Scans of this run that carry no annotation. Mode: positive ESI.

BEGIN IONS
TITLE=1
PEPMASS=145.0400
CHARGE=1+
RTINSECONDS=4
122.0192 100
121.9663 11
97.0076 11
84.9600 10
END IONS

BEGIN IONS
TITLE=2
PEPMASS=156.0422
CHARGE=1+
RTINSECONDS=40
156.0420 100
72.9372 34
113.9636 32
131.9741 21
130.0630 11
115.9644 9
114.9662 8
74.0968 7
132.9590 5
115.9720 5
END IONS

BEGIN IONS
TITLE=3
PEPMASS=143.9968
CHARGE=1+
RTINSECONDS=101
84.9598 100
122.0193 45
102.9703 20
120.0239 15
97.0076 9
120.9809 8
121.9660 6
END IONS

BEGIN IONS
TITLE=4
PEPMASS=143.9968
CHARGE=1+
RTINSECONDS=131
84.9598 100
122.0192 72
102.9703 21
120.0237 18
97.0078 13
121.9662 10
120.9810 4
END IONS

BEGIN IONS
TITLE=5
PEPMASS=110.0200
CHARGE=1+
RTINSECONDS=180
87.0040 100
72.9374 14
96.0092 6
90.9475 5
105.0028 4
69.9346 4
67.0549 3
105.8959 3
END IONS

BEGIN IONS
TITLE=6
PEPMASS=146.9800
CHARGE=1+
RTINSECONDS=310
123.9643 100
124.0149 34
64.9276 18
105.9539 13
122.0195 3
END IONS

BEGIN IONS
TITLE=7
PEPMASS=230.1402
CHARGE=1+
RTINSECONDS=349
230.1401 100
84.9598 16
148.0873 14
192.9106 10
124.0869 9
71.0785 4
113.8741 4
END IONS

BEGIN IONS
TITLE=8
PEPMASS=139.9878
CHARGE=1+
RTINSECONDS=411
116.9719 100
74.0967 65
57.9352 19
56.9653 15
98.9613 8
114.0888 6
72.9373 5
113.9637 4
90.9477 4
134.0124 4
END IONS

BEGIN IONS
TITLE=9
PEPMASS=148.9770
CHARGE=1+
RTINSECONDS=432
121.0284 100
124.9674 57
123.9647 56
76.0151 51
108.8975 44
90.9029 43
END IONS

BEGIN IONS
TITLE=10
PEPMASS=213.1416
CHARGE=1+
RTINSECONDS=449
149.9403 100
131.9296 45
213.1411 20
148.9691 18
145.0428 7
90.9032 5
167.9514 4
129.0478 4
172.9564 3
159.0304 3
END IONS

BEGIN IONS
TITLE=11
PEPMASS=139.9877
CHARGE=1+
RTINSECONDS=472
116.9718 100
57.9352 19
74.0966 19
98.9612 10
72.9374 4
END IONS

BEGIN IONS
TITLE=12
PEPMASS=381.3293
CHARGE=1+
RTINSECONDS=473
381.3295 100
145.0426 28
129.0479 23
363.3182 5
72.0242 3
75.9654 3
85.1057 3
355.7245 3
178.1398 3
END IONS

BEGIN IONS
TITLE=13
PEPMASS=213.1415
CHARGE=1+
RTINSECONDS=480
149.9404 100
131.9298 48
213.1411 23
90.9032 13
148.9433 13
145.0425 6
148.9690 5
88.0754 4
130.9585 3
197.1093 3
END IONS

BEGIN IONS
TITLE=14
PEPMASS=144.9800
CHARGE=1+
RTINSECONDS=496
121.9660 100
62.9294 20
103.9555 14
144.9821 3
END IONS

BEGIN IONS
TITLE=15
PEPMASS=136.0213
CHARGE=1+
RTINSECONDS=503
136.0215 100
109.0762 8
94.8997 5
70.9422 4
95.8995 4
59.9512 3
81.8954 3
END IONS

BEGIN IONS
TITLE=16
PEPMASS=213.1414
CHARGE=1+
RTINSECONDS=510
149.9404 100
213.1419 52
131.9298 33
195.1313 13
90.9031 8
145.0424 8
129.0478 7
147.0212 4
END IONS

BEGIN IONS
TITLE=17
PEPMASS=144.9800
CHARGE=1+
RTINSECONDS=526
121.9661 100
62.9294 19
103.9555 15
144.9821 3
END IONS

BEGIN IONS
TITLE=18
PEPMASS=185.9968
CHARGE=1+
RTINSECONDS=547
121.9661 100
122.9645 41
65.0806 18
END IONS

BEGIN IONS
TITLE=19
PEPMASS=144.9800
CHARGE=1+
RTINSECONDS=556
121.9661 100
62.9294 18
103.9555 13
144.9822 3
END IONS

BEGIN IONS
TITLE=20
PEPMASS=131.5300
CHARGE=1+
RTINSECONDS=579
88.0043 100
97.0096 66
115.9638 29
116.9717 8
57.9352 8
70.9646 5
END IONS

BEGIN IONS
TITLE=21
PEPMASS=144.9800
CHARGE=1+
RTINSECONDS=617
121.9663 100
62.9294 16
103.9554 14
END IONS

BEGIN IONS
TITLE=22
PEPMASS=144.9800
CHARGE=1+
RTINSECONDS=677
121.9661 100
62.9294 18
103.9555 12
END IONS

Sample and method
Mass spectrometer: Q Exactive
Method: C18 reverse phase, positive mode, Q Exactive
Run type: blank
Study: ONR Primary - Stool
